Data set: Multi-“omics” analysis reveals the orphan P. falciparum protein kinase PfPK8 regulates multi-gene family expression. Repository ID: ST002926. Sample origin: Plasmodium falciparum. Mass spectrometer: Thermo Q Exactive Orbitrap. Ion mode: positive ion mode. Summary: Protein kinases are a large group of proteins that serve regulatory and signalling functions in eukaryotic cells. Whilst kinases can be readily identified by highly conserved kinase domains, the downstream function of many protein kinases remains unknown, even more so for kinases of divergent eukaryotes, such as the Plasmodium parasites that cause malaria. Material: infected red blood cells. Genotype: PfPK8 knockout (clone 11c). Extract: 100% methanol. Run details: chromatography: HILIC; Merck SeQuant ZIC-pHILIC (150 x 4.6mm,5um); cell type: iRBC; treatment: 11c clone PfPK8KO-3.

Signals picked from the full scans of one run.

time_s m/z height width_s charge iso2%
261 680.427 1.2e6 9 - -
261 663.018 1.2e6 4 - -
262 703.574 6.3e6 50 - -
262 87.624 3.5e6 12 - -
262 661.306 1.8e6 7 - -
262 760.212 1.8e6 29 - -
262 640.806 1.4e6 8 - -
262 612.388 1.4e6 7 - -
262 675.544 1.2e6 15 - -
262 662.918 1.2e6 15 - -
262 656.305 1.1e6 7 - -
263 641.207 1.8e6 5 - -
263 640.906 1.5e6 9 - -
263 654.213 1.5e6 4 - -
263 87.511 1.3e6 7 - -
263 665.976 1.2e6 17 - -
263 654.113 1.6e6 12 - -
263 641.632 1.1e6 11 - -
264 670.755 1.9e6 10 3 -
264 690.658 1.4e6 5 - -
265 636.404 2.4e6 7 - -
265 685.766 1.7e6 15 - -
265 636.309 1.6e6 4 2 -
265 645.308 1.2e6 9 - -
266 649.811 2.4e6 5 - -
266 651.526 1.6e6 9 - -
266 675.761 1.3e6 10 - -
266 662.819 1.3e6 10 - -
267 671.723 1.2e6 10 - -
267 680.762 1.1e6 12 - -
268 663.119 1.6e6 5 - -
268 641.006 1.5e6 5 - -
268 667.320 1.2e6 11 - -
268 651.412 1.1e6 6 - -
269 662.716 1.8e6 8 - -
269 658.415 1.3e6 15 - -
270 203.127 1.6e6 8 - -
270 632.201 1.2e6 7 - -
270 262.165 1.2e6 6 - -
271 632.002 1.5e6 6 - -
